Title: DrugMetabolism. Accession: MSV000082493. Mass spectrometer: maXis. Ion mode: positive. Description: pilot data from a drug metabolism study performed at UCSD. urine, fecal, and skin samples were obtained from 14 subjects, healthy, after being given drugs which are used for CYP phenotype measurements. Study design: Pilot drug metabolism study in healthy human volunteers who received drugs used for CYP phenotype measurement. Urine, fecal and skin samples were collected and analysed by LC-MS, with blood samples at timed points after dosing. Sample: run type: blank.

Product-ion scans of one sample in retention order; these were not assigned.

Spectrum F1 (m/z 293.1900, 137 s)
{"mass": [293.1901,193.1358,202.1056,123.1122,102.0854,203.1085,145.0444,124.1164,206.1454,128.1001,228.1270,81.0641,162.0725,194.1375], "abundance": [999,343,242,143,126,35,33,25,18,15,13,13,12,11]}

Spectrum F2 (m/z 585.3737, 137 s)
{"mass": [585.3729,344.4126,447.8891,302.1992,202.1067,236.0835,393.9723,185.1747,229.1302,390.1188,524.3253,258.9793,425.0799,500.9800,479.9499,560.9918,419.8809,474.9999,202.1290,386.2647,391.0874,453.0187,184.1561,274.0734,314.0797,377.1919,417.0746,477.0514,238.9986,487.9985,498.0428,497.0440,524.0025,492.2683,492.9009,135.0010], "abundance": [999,36,35,31,28,27,27,26,26,26,25,24,24,23,22,22,21,21,20,20,20,20,19,19,19,19,19,19,18,18,18,17,17,16,16,15]}

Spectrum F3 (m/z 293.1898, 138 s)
{"mass": [293.1904,193.1356,202.1067,123.1128,102.0873,145.0456,203.1080,228.1229,284.1908,124.1158,206.1484,103.0893,143.0897,171.1227], "abundance": [999,475,217,143,108,83,34,26,18,17,16,16,15,14]}

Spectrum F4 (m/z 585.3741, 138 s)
{"mass": [585.3713,444.9862,338.1089,508.3115,202.1019,410.0033,513.4988,285.0436,339.0243,385.2706,134.0426,184.1596,513.4185,248.9741,337.1165,558.6779,145.0463,314.0903,149.0555,303.8867,509.0341,402.2214,456.2047,477.9761,485.1293,228.1221,365.1359,461.1280,479.0665], "abundance": [999,108,93,91,88,88,82,79,79,74,71,68,65,62,62,62,59,59,57,57,57,54,54,54,51,48,48,45,45]}

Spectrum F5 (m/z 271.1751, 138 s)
{"mass": [271.1765,171.1222,258.1671,202.1047,259.1724,123.1133,145.0459,212.1585,140.1362,124.1180,81.0641,218.9439,228.1198,194.0371,250.0806,261.0728,83.0821,195.0074,246.9820,223.0602,203.0611], "abundance": [999,964,376,350,155,132,120,99,84,59,54,53,50,42,42,41,38,36,36,35,30]}

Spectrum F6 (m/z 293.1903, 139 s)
{"mass": [293.1902,193.1363,202.1059,102.0853,123.1120,145.0460,194.1358,161.0624,203.1070,275.1331,202.1395,259.0503,162.0617,124.1152,208.1447,223.0575,243.0072,271.1701,116.0245,124.9436,215.0210,220.8975,233.0774,283.1969,163.0712], "abundance": [999,627,407,266,231,103,95,56,53,53,50,48,46,45,45,43,38,38,37,37,37,37,33,32,28]}

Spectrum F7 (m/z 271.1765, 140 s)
{"mass": [271.1782,202.1043,171.1229,258.1716,145.0462,259.1691,123.1118,212.1691,228.1301,203.1129,131.9658,124.1154,95.0793,140.1401,248.9826,202.0079,162.0757,163.0733,246.9739], "abundance": [999,282,255,222,182,121,88,43,39,33,30,26,22,22,21,20,19,19,18]}

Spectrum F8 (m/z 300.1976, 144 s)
{"mass": [300.1982,193.1361,250.1544,216.1216,143.0883,165.1032,202.1038,123.1133,233.0809,246.1566,159.0632,105.0289,81.0607,205.1196,281.0103,184.1295,263.8755,234.1829,272.1669,97.0542,212.0332,247.1673,213.9901,283.0255,140.1374,230.1297,233.0554,245.1533,76.0698,258.1650], "abundance": [999,528,416,319,226,193,176,129,91,91,88,83,77,77,74,72,69,66,66,63,63,63,61,61,55,47,47,47,44,44]}

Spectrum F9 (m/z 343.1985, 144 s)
{"mass": [343.1980,202.1049,243.1454,163.0716,145.0461,123.1133,228.1207,203.1093,164.0764,256.1513,244.1481,105.0291], "abundance": [999,548,454,214,124,91,43,35,27,26,18,17]}

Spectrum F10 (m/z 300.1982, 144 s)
{"mass": [300.1954,193.1345,143.0917,250.1539,245.1467,216.1233,202.1047,200.1445,123.1095,234.1726,211.1022,217.1200,85.0591,123.0762,243.1422,225.0264,228.1211,115.0625,165.1535,272.1584,246.0289,81.0547,184.1290,196.0315,230.1452,298.1422,86.0888,126.0521,133.0270,227.1340,246.1520,258.1701,244.0659,260.0087,115.0318,131.0862], "abundance": [999,650,548,454,312,216,213,193,167,162,111,108,97,82,79,77,77,71,71,71,68,65,65,65,65,65,62,62,62,60,60,60,54,54,51,51]}

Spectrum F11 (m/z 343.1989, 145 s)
{"mass": [343.2004,202.1056,243.1458,163.0733,123.1115,145.0435,228.1219,203.1100,105.0282,324.2146,256.1582,143.0878,184.1257,162.0734], "abundance": [999,956,645,411,160,141,118,117,77,50,45,44,36,33]}

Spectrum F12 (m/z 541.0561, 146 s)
{"mass": [271.0302,156.0070,272.0307,273.0250,157.0080], "abundance": [999,231,153,72,30]}

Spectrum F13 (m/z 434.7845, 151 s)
{"mass": [434.7781,202.1061,102.0897,145.0397,184.1699,234.1795,352.7023,94.0576,373.1703,433.0544,149.0065,334.0966,105.0268,163.0720,373.0033,378.9158,228.1219,261.0769,267.1517,397.1483,233.0784,351.0143,418.0827,230.9334,337.1049], "abundance": [999,331,89,83,83,76,68,65,63,63,60,57,52,52,52,52,50,50,50,47,44,44,44,42,42]}

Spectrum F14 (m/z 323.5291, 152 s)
{"mass": [202.1056,123.1135,243.1466,145.0444,245.1507,143.0903,256.8257,228.1199,292.0711,203.1100,248.0176,215.1565,235.0461,199.1279,243.0611,243.0306,244.1458,85.0589,204.1075,248.9695,257.1652,124.1238,302.1789,145.0656,191.0918,215.1449,101.0181,252.9875,81.0657,284.1859,220.0740,299.9531], "abundance": [999,356,335,162,109,102,102,92,92,85,82,78,78,75,73,70,70,68,61,61,61,58,58,56,53,53,49,49,44,41,39,39]}

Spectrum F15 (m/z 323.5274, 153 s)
{"mass": [202.1047,243.1469,256.8262,145.0482,203.1064,123.1118,257.1555,143.0904,81.0673,284.1954,244.0820,244.1467,278.1339,190.1223,215.0182,258.0536,149.0966,193.1354,183.0006,213.0334,223.1433,194.1406,275.1443,144.0883,214.1274,284.0585,202.9364,267.0014,282.9078,143.9500,147.0622,246.1590,265.1517,241.1521,257.2461,313.0272], "abundance": [999,720,471,374,281,263,206,197,129,113,109,95,91,86,75,75,70,70,68,68,68,66,66,63,61,57,54,54,54,52,52,52,52,50,50,50]}

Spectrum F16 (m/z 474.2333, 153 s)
{"mass": [474.2343,216.1184,260.1147,159.0639,217.1329,401.0195,334.0969,415.2708,369.9870,254.0647,177.0876,349.3973,123.1123,338.1035,278.9174,371.9667,103.0348,263.0203,464.9547,403.3352,302.9925,400.2317,426.8575,159.0282,233.0740,365.1409,298.1953], "abundance": [999,435,230,101,73,68,66,63,61,59,54,54,52,52,49,49,47,47,47,45,42,42,42,40,40,40,38]}

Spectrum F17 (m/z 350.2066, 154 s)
{"mass": [350.2063,250.1540,202.1047,143.0884,243.1459,216.1220,263.1607,217.1234,123.1146,159.0616,145.0456,156.0967,251.1572,203.1180,284.2119,270.0976,160.0584,291.0036,324.2150,115.0338,256.1576,149.0681,267.0562,218.1248,141.0838,215.1475,242.1380,282.0818,223.0618,124.1189,178.9941], "abundance": [999,359,295,218,189,165,140,125,77,68,65,60,46,36,35,32,30,29,29,27,27,26,26,25,24,23,23,22,21,20,20]}

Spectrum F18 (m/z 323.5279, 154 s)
{"mass": [202.1037,243.1452,256.8221,123.1123,145.0451,257.1590,143.0923,162.0755,190.1207,228.1206,203.1101,256.1528,221.0937,203.1374,284.8535,161.1293,81.0618,169.0915,244.9705,289.0926,228.9812,191.0777,209.0167,221.0624,245.0864,261.1021,284.1855,99.0382], "abundance": [999,484,211,210,131,120,115,94,87,76,70,56,55,49,49,44,38,38,38,38,36,35,35,35,35,35,35,30]}

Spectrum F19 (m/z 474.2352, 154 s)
{"mass": [260.1115,474.2301,216.1212,261.1156,390.1087,230.9895,383.8114,440.1731,398.0111,422.4297,286.1269,291.0712,371.1169,394.2124,81.0636,115.0357,106.0289,399.1000,159.0688,251.0145,371.7213,123.1138,304.9520,331.1800,402.1046,327.8198,326.0655,372.9909,413.0933,201.0336,262.0708,325.9503,370.0359,410.0155], "abundance": [999,857,391,110,107,101,101,95,92,86,83,83,83,83,80,77,71,71,68,68,68,65,65,65,65,62,59,59,59,53,50,50,50,50]}

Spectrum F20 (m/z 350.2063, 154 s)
{"mass": [350.2071,243.1458,250.1534,202.1041,143.0894,216.1188,145.0467,228.1222,251.1545,123.1115,348.1068,206.9892,101.0140,156.0788,184.1277,203.0945,210.9669,151.0919,222.1253,245.1393,105.0332,218.0757,250.8812,149.0468,244.1435,95.0778,183.0429,217.1213,264.0702,340.2735,223.0411,257.0305,291.1923,102.0563,251.1199,303.1016], "abundance": [999,481,270,241,164,84,68,64,63,61,53,48,32,32,32,31,31,30,30,30,29,29,29,27,27,26,26,26,26,26,25,25,25,24,24,23]}

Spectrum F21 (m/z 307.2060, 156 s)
{"mass": [307.2074,200.1404,116.1026,123.1113,216.1188,239.0403,305.2127,238.9997,145.0504,267.0021,192.8723,224.9751,218.8668,228.1238,223.0581,297.1066,183.0733,208.0330,135.0015,229.0285,236.9892,260.1093,263.0795,144.9565,267.0955,262.0661,293.1985,142.1199,193.1332], "abundance": [999,646,230,161,151,139,117,95,91,91,88,85,82,76,72,72,69,66,63,60,60,60,60,57,57,54,54,50,50]}

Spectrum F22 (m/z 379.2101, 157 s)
{"mass": [272.1476,379.2089,123.1099,202.1038,143.0863,250.1495,203.0494,245.1534,272.1782,149.0148,216.1233,260.1089,221.0365,340.9975,349.9774,197.0165,329.2091,228.9689,366.9582,220.0788,304.0806,149.0545,331.2143,159.0623,311.1945,285.0657,304.9913,243.9379,302.1880,377.1489,294.9325,367.1095,252.1401], "abundance": [999,690,277,242,200,187,171,129,113,100,93,93,90,84,84,77,77,74,74,71,71,68,68,64,64,61,61,58,58,58,55,55,52]}

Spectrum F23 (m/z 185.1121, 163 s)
{"mass": [185.1117,142.1630,127.1013,144.9160,145.0955,171.9668,97.9648,105.0285,111.0363,125.0136,163.1101,148.9971,160.9701,143.9552,129.9688,173.8975], "abundance": [999,157,130,92,92,92,82,79,79,79,79,68,68,65,55,55]}

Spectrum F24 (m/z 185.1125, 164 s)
{"mass": [185.1122,157.1777,159.9625,161.0540,163.1177,111.9836,145.9466,173.0598,157.9615,127.0824,179.0030,123.9537,113.9524,114.9608,149.0676,153.0490], "abundance": [999,111,105,103,97,89,72,72,67,61,61,58,53,50,47,44]}

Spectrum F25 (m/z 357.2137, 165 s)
{"mass": [250.1526,357.2099,216.1219,355.2850,163.0726,263.1633,143.0887,228.1223,148.0602,293.0537,324.2139,325.1333,202.1132,284.7233,105.0302,159.0639,189.0065,317.0887,149.0552,230.1400,232.0210,355.3342,217.1241,270.2751], "abundance": [999,446,221,219,124,83,61,50,49,47,45,42,41,41,39,36,36,36,34,33,33,33,31,31]}

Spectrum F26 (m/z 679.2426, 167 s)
{"mass": [365.1357,337.1039,366.1398,338.1093,367.1363,488.9871,339.1061], "abundance": [999,524,319,216,46,37,31]}

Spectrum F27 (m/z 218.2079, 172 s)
{"mass": [105.0286,178.9974,204.0560,128.9806,157.0021,130.9958,200.1998,189.0781,149.0053,197.0086,216.0624,160.9902], "abundance": [999,393,219,181,175,156,144,137,131,106,106,100]}

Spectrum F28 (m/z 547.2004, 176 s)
{"mass": [337.1037,338.1080,233.0772], "abundance": [999,171,112]}

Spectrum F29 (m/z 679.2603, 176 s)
{"mass": [365.1351,337.1025,366.1356,338.1084,540.0615,337.1493,432.0296,407.0497,366.1789,525.1022], "abundance": [999,602,496,210,43,39,35,32,31,31]}

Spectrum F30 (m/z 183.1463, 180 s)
{"mass": [156.1357,183.1461,159.9646,157.1372], "abundance": [999,457,123,79]}
